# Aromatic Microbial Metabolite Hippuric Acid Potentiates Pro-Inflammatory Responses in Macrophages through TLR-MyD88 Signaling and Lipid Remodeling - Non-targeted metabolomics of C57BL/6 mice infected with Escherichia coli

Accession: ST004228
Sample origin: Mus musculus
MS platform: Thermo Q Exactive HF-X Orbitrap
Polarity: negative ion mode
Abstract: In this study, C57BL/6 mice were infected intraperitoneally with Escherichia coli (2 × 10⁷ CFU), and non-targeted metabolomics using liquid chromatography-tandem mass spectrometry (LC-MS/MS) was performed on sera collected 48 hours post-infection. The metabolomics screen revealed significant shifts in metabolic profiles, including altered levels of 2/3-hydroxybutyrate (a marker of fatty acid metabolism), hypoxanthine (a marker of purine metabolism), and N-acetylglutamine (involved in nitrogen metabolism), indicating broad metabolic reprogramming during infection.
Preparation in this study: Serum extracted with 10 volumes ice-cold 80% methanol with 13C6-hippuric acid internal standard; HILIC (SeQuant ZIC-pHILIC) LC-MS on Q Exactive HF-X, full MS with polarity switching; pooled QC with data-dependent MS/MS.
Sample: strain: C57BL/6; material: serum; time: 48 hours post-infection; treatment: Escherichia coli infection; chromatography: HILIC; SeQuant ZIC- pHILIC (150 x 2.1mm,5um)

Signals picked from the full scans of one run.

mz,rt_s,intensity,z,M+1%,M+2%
75.0169,133,4.7e5,-,-,-
152.0353,134,4.6e5,-,-,-
514.3049,136,2.8e5,-,-,-
187.0071,138,3.1e6,-,-,-
105.0556,139,2.2e5,-,-,-
281.2574,140,3.0e5,-,-,-
166.9937,141,7.8e5,-,-,-
255.2251,141,4.6e5,-,-,-
75.0034,142,1.4e6,-,-,-
74.9992,142,3.2e5,-,-,-
103.9989,142,2.9e5,-,-,-
103.0400,143,3.7e6,-,-,-
281.2402,143,7.2e5,-,-,-
75.0201,143,4.0e5,-,-,-
91.0220,145,4.0e6,-,-,-
75.0035,146,1.4e6,-,-,-
112.9855,147,3.3e6,-,-,-
75.0103,147,1.7e6,-,-,-
265.2174,147,2.5e5,-,-,-
244.9083,147,2.2e5,-,-,-
277.1810,149,8.0e5,-,-,-
108.9962,149,5.8e5,-,-,-
281.2580,149,3.4e5,-,-,-
193.0871,149,2.0e5,-,-,-
309.2801,150,8.1e5,1,27,-
278.2209,150,7.7e5,-,-,-
267.2332,150,7.5e5,-,-,-
279.2242,150,3.8e5,-,-,-
275.2021,150,3.5e5,-,-,-
331.2645,150,3.5e5,-,-,-
187.1340,150,3.4e5,-,-,-
243.1967,150,2.9e5,-,-,-
347.2231,150,2.0e5,-,-,-
101.0244,151,3.3e6,-,-,-
225.1862,151,3.0e6,1,19,-
329.2487,151,9.6e5,-,-,-
137.0227,151,2.8e5,-,-,-
458.2400,151,2.5e5,-,-,-
75.0139,152,9.9e5,-,-,-
301.2174,152,8.7e5,-,-,-
464.2871,152,4.7e5,-,-,-
255.2409,152,3.8e5,-,-,-
141.0112,152,3.0e5,-,-,-
209.1184,152,2.8e5,-,-,-
344.2314,152,2.8e5,-,-,-
469.2533,152,2.1e5,-,-,-
187.0071,154,3.2e6,-,-,-
281.2411,154,9.2e5,-,-,-
237.1497,154,7.5e5,-,-,-
249.1862,154,6.1e5,-,-,-
496.2735,154,6.0e5,-,-,-
255.2266,154,5.0e5,-,-,-
554.3110,154,4.5e5,-,-,-
320.2314,154,4.4e5,-,-,-
200.1737,154,3.2e5,-,-,-
375.2486,154,3.2e5,-,-,-
267.1968,154,2.8e5,-,-,-
515.2699,154,2.5e5,-,-,-
185.1184,154,2.3e5,-,-,-
508.2594,154,2.3e5,-,-,-
251.2019,155,1.0e6,1,19,-
75.0147,155,8.3e5,-,-,-
325.1844,155,7.7e5,1,26,-
307.2645,155,6.2e5,-,-,-
213.0154,155,5.7e5,-,-,-
281.2577,155,3.8e5,-,-,-
361.2026,155,3.3e5,-,-,-
75.0099,156,3.1e6,-,-,-
115.0400,156,2.8e6,-,-,-
257.2400,156,8.0e5,-,-,-
269.2125,156,5.6e5,-,-,-
347.7124,156,2.9e5,-,-,-
462.2715,156,2.3e5,-,-,-
101.0608,157,2.6e6,-,-,-
223.1705,157,1.6e6,-,-,-
291.1967,157,7.5e5,-,-,-
317.2124,157,6.4e5,-,-,-
305.2488,157,5.4e5,-,-,-
570.3419,157,5.0e5,1,33,-
533.0213,157,4.4e5,-,-,-
247.1706,157,2.6e5,-,-,-
330.2521,157,2.0e5,-,-,-
499.2935,158,1.6e6,-,-,-
75.0138,158,8.9e5,-,-,-
142.0999,158,7.9e5,-,-,-
343.2280,158,7.3e5,-,-,-
255.2253,158,6.1e5,-,-,-
304.2365,158,5.8e5,-,-,-
365.2334,158,5.7e5,-,-,-
165.0557,158,4.4e5,-,-,-
311.2231,158,4.0e5,-,-,-
75.0204,158,3.3e5,-,-,-
170.1187,158,2.5e5,-,-,-
484.2745,158,2.5e5,-,-,-
392.2891,158,2.5e5,-,-,-
266.2252,158,2.3e5,-,-,-
437.2583,158,2.2e5,-,-,-
183.1028,158,2.1e5,-,-,-
255.2410,159,3.9e5,-,-,-
333.2075,159,3.3e5,-,-,-
